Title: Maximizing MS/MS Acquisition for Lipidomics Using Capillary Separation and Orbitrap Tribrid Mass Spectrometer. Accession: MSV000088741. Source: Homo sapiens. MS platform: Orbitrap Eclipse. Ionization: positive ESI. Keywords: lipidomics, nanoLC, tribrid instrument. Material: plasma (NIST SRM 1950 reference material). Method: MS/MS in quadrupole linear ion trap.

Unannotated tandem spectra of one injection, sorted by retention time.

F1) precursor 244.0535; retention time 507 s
strong (>30%): 55.014 83.093 84.898 87.026 102.132 144.046 164.136 226.124
medium (5-30%): 56.951 68.950 73.083 81.014 95.070 101.136 103.027 104.093 108.015 123.088 130.021 143.009 157.953 159.960 170.086 175.953 180.168 188.067 202.118 215.903

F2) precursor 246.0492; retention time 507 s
strong (>30%): 69.039 84.079 99.042 101.101 102.073 115.017 164.115 189.030 204.083
medium (5-30%): 56.960 61.995 73.101 83.112 84.988 86.006 87.985 111.129 120.138 128.064 128.974 145.047 145.983 162.035 190.080 202.048 205.963 217.830 228.081

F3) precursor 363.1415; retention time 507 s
strong (>30%): 90.964 158.956 363.138
medium (5-30%): 80.896 149.028 226.898 304.872
weak (<5%): 56.979 102.039 121.044 123.108 135.006 244.970 246.908 269.152 302.997 327.191 345.145

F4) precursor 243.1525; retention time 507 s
strong (>30%): 102.075 123.149 143.009
medium (5-30%): 56.978 62.008 66.941 81.041 83.055 84.121 95.113 103.035 116.061 145.042 184.993 193.116 202.047
weak (<5%): 54.943 57.931 107.049 128.090 159.000 169.114 173.018 224.994

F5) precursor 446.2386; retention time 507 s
strong (>30%): 98.972 359.985
medium (5-30%): 73.068 74.095 80.979 91.040 91.931 102.072 123.083 145.038 149.025 150.083 166.792 167.162 167.984 202.089 202.868 203.222 204.100 205.137 246.061 341.907 344.114 346.038 358.890 359.352 428.213 429.959

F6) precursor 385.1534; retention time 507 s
strong (>30%): 80.975 91.053 123.072 134.923 143.087 148.982 221.084 223.088 225.080 226.913 227.225 239.044 241.109 270.823 297.009 301.007 328.976
medium (5-30%): 72.975 102.082 166.994 182.994 191.037 226.019 250.852 255.097 271.179 299.083 346.934

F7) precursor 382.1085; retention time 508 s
strong (>30%): 80.967 164.014 240.900 241.234
medium (5-30%): 83.028 86.061 90.951 93.112 98.921 115.068 119.964 123.009 134.041 176.067 191.928 202.097 203.142 206.127 216.113 227.992 245.917 266.000 275.946 299.954 301.977 321.921 336.169 364.029

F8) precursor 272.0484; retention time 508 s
strong (>30%): 57.997 123.145
medium (5-30%): 56.932 81.030 83.988 99.107 102.117 111.005 115.081 135.933 144.970 164.078 202.143 213.872 254.110
weak (<5%): 69.063 70.003 82.949 88.017 91.000 95.016 105.037 120.967 135.008 142.980 198.072 212.115 216.083

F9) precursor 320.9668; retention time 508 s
strong (>30%): 80.947 82.966 99.015 134.987 184.870 203.064
medium (5-30%): 64.914 90.986 102.119 121.035 123.115 140.975 142.952 144.937 146.944 191.000 202.183 204.946 209.166 220.951 235.012 242.936 252.899 253.281 260.992 262.784 263.238 302.979

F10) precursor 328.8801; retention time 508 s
strong (>30%): 80.968 98.953 123.121 134.984 144.984 203.005 270.828
medium (5-30%): 82.966 84.087 90.964 104.967 137.051 143.000 148.972 162.930 188.953 193.157 196.914 202.093 216.074 220.970 222.131 238.988 240.076 242.900 255.012 268.880 269.230

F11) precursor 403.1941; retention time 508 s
strong (>30%): 99.013 123.070 221.025 222.097 225.007 226.058 239.044 240.110 296.129 300.014
medium (5-30%): 80.935 90.945 100.052 136.980 148.857 167.022 168.065 171.178 185.055 197.101 208.927 226.968 255.107 271.097 295.207 299.026 314.097 345.027

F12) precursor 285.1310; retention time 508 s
strong (>30%): 80.884 91.061
medium (5-30%): 56.903 82.950 84.082 87.937 99.036 123.076 142.068 144.092 148.898 158.830 217.069 243.066 268.951
weak (<5%): 63.016 85.100 134.969 143.031 224.970 270.890

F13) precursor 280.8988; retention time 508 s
strong (>30%): 80.977 82.965 91.045 144.965 162.936 222.948 264.979 266.993
medium (5-30%): 73.007 85.012 96.994 104.998 115.127 123.037 143.038 148.943 151.032 160.987 163.894 164.985 174.924 193.136 212.961 220.873 221.214 225.087 235.000 244.923

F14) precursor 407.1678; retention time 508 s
strong (>30%): 134.927 203.058 270.966 289.011
medium (5-30%): 80.908 82.892 90.955 99.032 123.136 143.027 145.073 158.927 213.016 220.903 227.023 230.990 243.027 284.899 286.937 291.067 292.914 310.997 334.676 339.024 347.141 348.922 361.149 388.967

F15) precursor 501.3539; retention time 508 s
strong (>30%): 102.086 123.046 200.191 401.214
medium (5-30%): 80.901 138.137 142.160 159.059 164.981 170.219 182.051 184.051 202.936 215.949 242.944 253.212 255.119 287.031 317.278 335.073 353.408 356.124 360.252 361.238 365.452 443.359 454.531 471.349

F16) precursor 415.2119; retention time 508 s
strong (>30%): 119.088 143.035 344.952
medium (5-30%): 73.013 80.950 82.955 91.048 123.112 158.834 209.082 210.939 217.015 220.941 234.985 278.930 288.978 294.924 300.975 346.962 354.944 357.065
weak (<5%): 105.071 137.003 175.038 182.993 197.147 273.965 328.775

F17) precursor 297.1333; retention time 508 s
strong (>30%): 80.971 91.005 225.047 227.084
medium (5-30%): 54.932 57.024 64.902 69.030 73.012 75.075 79.020 83.073 84.993 92.992 97.059 121.033 133.110 161.020 164.931 170.904 184.978 226.133 228.202 229.051 238.981 268.999 280.974
weak (<5%): 208.950

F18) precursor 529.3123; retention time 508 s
strong (>30%): 102.119 123.148 184.116 429.264
medium (5-30%): 80.906 132.895 142.870 164.845 209.051 222.780 228.122 246.166 267.141 272.982 285.123 328.126 329.087 331.058 335.224 360.213 388.006 389.204 460.979 469.166 469.480 471.185 482.519 511.299

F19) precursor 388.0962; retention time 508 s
strong (>30%): 80.962 111.003 123.042 129.026 144.077 144.944 147.099 164.076 184.162 193.935 221.957 226.094 226.929 227.956 229.028 247.017 267.862 286.012
medium (5-30%): 89.041 101.036 132.972 134.028 168.031 224.187 241.166 284.705 328.061 330.168

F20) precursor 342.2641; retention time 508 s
strong (>30%): 86.123 123.103 300.000
medium (5-30%): 56.953 57.952 71.085 72.957 74.050 81.023 84.040 91.005 92.025 99.054 100.080 102.108 112.108 143.072 147.867 156.145 162.084 163.956 201.006 202.048 226.031 264.182 282.029 324.195 326.026

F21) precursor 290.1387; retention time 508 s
strong (>30%): 80.985 102.125 123.125 147.997 148.960 166.053 167.016 168.059 202.084
medium (5-30%): 56.990 57.966 84.040 90.967 95.096 99.063 105.039 143.020 145.090 162.060 164.020 169.010 171.008 184.126 193.036 221.938 230.119 243.011 272.242

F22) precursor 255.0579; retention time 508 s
strong (>30%): 80.943
medium (5-30%): 56.937 69.000 83.029 85.019 95.067 99.044 123.032 133.050 135.050 139.004 158.969
weak (<5%): 55.017 66.963 71.054 105.007 109.112 111.032 121.136 142.026 181.051 194.996 196.900 199.118 210.990 213.076 226.898 237.073

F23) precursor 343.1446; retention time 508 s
strong (>30%): 80.956 90.982 123.099 143.107 202.034
medium (5-30%): 72.987 83.032 84.096 99.001 102.108 105.001 145.068 148.904 158.990 162.984 207.007 216.047 216.833 217.237 220.050 227.013 228.071 243.229 246.087 256.875 274.916 324.947
weak (<5%): 184.043

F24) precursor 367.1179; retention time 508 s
strong (>30%): 226.050 244.027
medium (5-30%): 80.950 82.959 84.934 91.025 104.948 134.921 190.889 202.868 230.933 248.938 261.989 271.032 306.940 309.078
weak (<5%): 58.992 123.097 162.939 187.048 191.235 203.187 240.864 246.792 289.202 298.803

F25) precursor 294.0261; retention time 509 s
strong (>30%): 102.044 123.122 164.021 176.080
medium (5-30%): 57.942 80.965 82.932 91.022 101.119 120.058 124.064 144.994 160.967 162.008 163.042 171.089 193.008 202.016 203.196 218.018 219.925 221.105 225.969 233.941 235.916 238.101 243.732 246.139

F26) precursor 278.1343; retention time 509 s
strong (>30%): 203.963 206.053 222.025
medium (5-30%): 56.969 58.019 60.048 80.988 97.061 98.908 140.063 141.979 159.050 161.869 163.946 171.121 202.048 209.968 216.108 236.210 258.099 259.997
weak (<5%): 119.979 126.094 159.856 163.032 173.979 221.032 228.062

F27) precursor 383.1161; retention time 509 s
strong (>30%): 203.033
medium (5-30%): 80.875 123.028 126.024 135.091 188.952 216.074 230.873 241.973 307.059 314.972 322.885 324.815 342.991 365.079
weak (<5%): 91.034 207.066 208.853 217.019 246.790 249.068 255.050 260.175 265.019 267.026 286.921 325.184 326.997

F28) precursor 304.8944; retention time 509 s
strong (>30%): 163.985
medium (5-30%): 80.983 90.996 102.140 123.057 189.032 201.985 245.001 247.085
weak (<5%): 143.073

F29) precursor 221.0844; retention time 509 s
strong (>30%): 72.976 91.077 148.989
medium (5-30%): 73.904 74.981 80.946 91.988 93.106 94.951 97.045 105.033 123.106 164.924 177.084 204.931 205.239 209.042
weak (<5%): 44.936 56.981 84.967 100.092 107.111 121.065 135.111 163.052

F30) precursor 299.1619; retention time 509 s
strong (>30%): 281.066
medium (5-30%): 80.933 82.940 90.908 104.984 117.088 134.944 163.010 164.057 165.011 230.999 240.957 282.920
weak (<5%): 64.902 69.048 85.032 107.037 170.802 172.897 226.959 285.093

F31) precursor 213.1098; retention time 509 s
strong (>30%): 131.046 213.113
medium (5-30%): 54.965 56.992 69.012 83.004 95.063 97.025 99.062 121.088 125.981 141.057 146.964 148.987 156.987
weak (<5%): 80.956 85.015 93.010 103.973 105.046 109.011 129.124 133.069 138.994 151.072 171.074 185.232 195.159

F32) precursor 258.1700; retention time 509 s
strong (>30%): 80.889 82.939 191.041
medium (5-30%): 95.004 100.985 107.095 111.084 119.029 124.089 128.926 130.976 137.046 140.977 142.967 147.072 159.027 161.034 172.895 174.783 177.160 184.973 198.993 201.064 203.109 213.068 215.052 217.168 241.183

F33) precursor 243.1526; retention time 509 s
strong (>30%): 54.948 83.055 84.907 87.013 144.081 159.984 164.050 226.154
medium (5-30%): 56.942 69.032 72.949 81.061 90.991 97.104 101.081 102.121 102.977 104.091 112.000 121.044 123.042 163.077 176.110 180.130 186.073 187.995 201.987 215.999

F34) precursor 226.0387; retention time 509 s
strong (>30%): 54.984 90.998
medium (5-30%): 73.002 82.993
weak (<5%): 84.883

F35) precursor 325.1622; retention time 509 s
strong (>30%): 80.996 82.869 165.035 189.138 206.958 267.138
medium (5-30%): 56.942 62.960 97.036 120.971 123.057 135.098 140.934 144.948 149.033 193.093 198.862 202.007 204.902 220.871 222.866 247.111 249.049 256.945 265.183 266.740 283.180 306.829

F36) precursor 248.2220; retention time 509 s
strong (>30%): 106.083 204.071
medium (5-30%): 57.010 68.976 70.057 82.928 88.020 88.992 94.954 133.066 145.933 152.891 159.978 162.153 189.990 222.056
weak (<5%): 72.924 74.011 80.927 99.987 114.043 147.083 148.117 164.166 188.922 205.063 224.979 230.083

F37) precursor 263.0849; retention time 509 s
strong (>30%): 80.925 82.969 134.966 221.057
medium (5-30%): 64.941 69.017 90.886 101.009 102.019 107.137 113.042 123.093 133.058 137.040 142.899 144.908 146.931 148.968 160.997 163.107 163.952 165.017 202.905 203.250 205.113 206.958 217.095 245.106

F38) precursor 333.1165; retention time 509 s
strong (>30%): 80.975
medium (5-30%): 82.892 91.016 99.078 123.166 128.967 134.991 138.989 143.036 144.989 148.936 158.989 166.880 188.964 196.977 202.104 208.910 214.845 216.063 217.098 250.154 264.772 272.811 275.032 286.882 315.072
weak (<5%): 203.103 206.879

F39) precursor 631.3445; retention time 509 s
strong (>30%): 123.080 216.111 314.201 330.299 371.180 416.191 442.281
medium (5-30%): 80.970 102.105 124.130 184.163 202.239 223.109 246.267 247.078 253.226 256.202 312.110 341.783 373.059 398.068 417.121 420.798 498.226 498.692 571.272 573.271 601.153

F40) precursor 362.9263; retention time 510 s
strong (>30%): 90.961 158.914
medium (5-30%): 80.937 148.984 226.906 302.814 304.920
weak (<5%): 57.036 58.007 102.096 123.019 202.074 244.720 245.064 312.771

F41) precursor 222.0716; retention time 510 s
strong (>30%): 204.078
medium (5-30%): 72.969 73.977 90.990 92.081
weak (<5%): 80.981 100.132 166.020 202.055

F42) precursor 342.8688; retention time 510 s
strong (>30%): 80.923 91.004
medium (5-30%): 102.053 105.083 123.114 143.043 145.020 148.974 159.046 202.139 216.055 216.966 219.999
weak (<5%): 82.967 99.104 163.027 184.005 193.051 203.040 206.904 215.069 242.960 245.216 246.070 256.918 274.953 282.914 284.794

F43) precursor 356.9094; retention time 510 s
strong (>30%): 80.984 90.938 123.112 143.038 158.973 202.155 216.068 220.959 288.943 298.968
medium (5-30%): 73.053 82.909 84.053 102.072 104.978 163.011 184.076 230.976 233.923 240.994 250.134 271.065 284.901 287.048 302.734 303.176 317.000 324.260

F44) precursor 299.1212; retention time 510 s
strong (>30%): 281.121
medium (5-30%): 80.963 82.899 90.919 104.975 117.089 162.996 165.077 230.924 239.052 240.883
weak (<5%): 56.971 64.944 68.981 107.114 123.015 135.127 164.075 282.864

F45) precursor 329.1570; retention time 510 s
strong (>30%): 80.954 98.968 135.018 203.033 270.921
medium (5-30%): 82.958 90.952 102.093 104.976 123.066 137.002 143.046 144.930 162.846 181.019 182.976 197.052 202.107 216.067 220.986 222.042 229.122 239.027 240.040 242.827 255.049 260.951 268.988

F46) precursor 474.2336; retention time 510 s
strong (>30%): 216.133 260.103 474.231
medium (5-30%): 80.981 102.002 159.053 176.128
weak (<5%): 164.904 202.106 202.997 242.187 286.063 297.942 333.169 342.060

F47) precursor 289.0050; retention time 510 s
strong (>30%): 91.012 148.108 166.094
medium (5-30%): 64.982 80.943 87.996 98.973 105.046 168.955 186.954 188.963 220.848 229.012 231.012 270.934
weak (<5%): 82.962 121.056 145.050 161.003 162.951 171.032 208.884

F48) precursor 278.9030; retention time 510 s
strong (>30%): 80.963 148.994
medium (5-30%): 56.939 61.049 82.947 90.927 142.945 220.993
weak (<5%): 86.994 218.983

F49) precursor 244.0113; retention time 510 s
strong (>30%): 54.938 83.026 85.024 87.006 102.075 103.003 104.077 144.121 164.074 226.119
medium (5-30%): 56.935 61.995 68.987 73.014 81.026 84.056 95.027 101.063 123.051 124.080 143.084 144.963 159.874 163.213 170.043 180.165 202.050 216.086

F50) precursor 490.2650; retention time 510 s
strong (>30%): 123.062 246.092 490.265
medium (5-30%): 80.972 82.959 99.025 102.134 145.070 185.064 189.031 390.242
weak (<5%): 61.970 124.101 138.852 176.012 184.131 202.098 244.801 246.929 265.026 288.879 328.000 334.820 343.242 354.095 418.817 420.023 485.273

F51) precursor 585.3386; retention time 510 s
strong (>30%): 102.091 123.149 184.166 202.052 216.144 284.112 371.315 385.308 485.267
medium (5-30%): 81.084 84.109 159.072 176.127 242.076 246.154 302.150 313.015 324.116 370.952 402.211 449.110 467.313 485.840 525.273 527.187 567.249
weak (<5%): 330.906 376.722
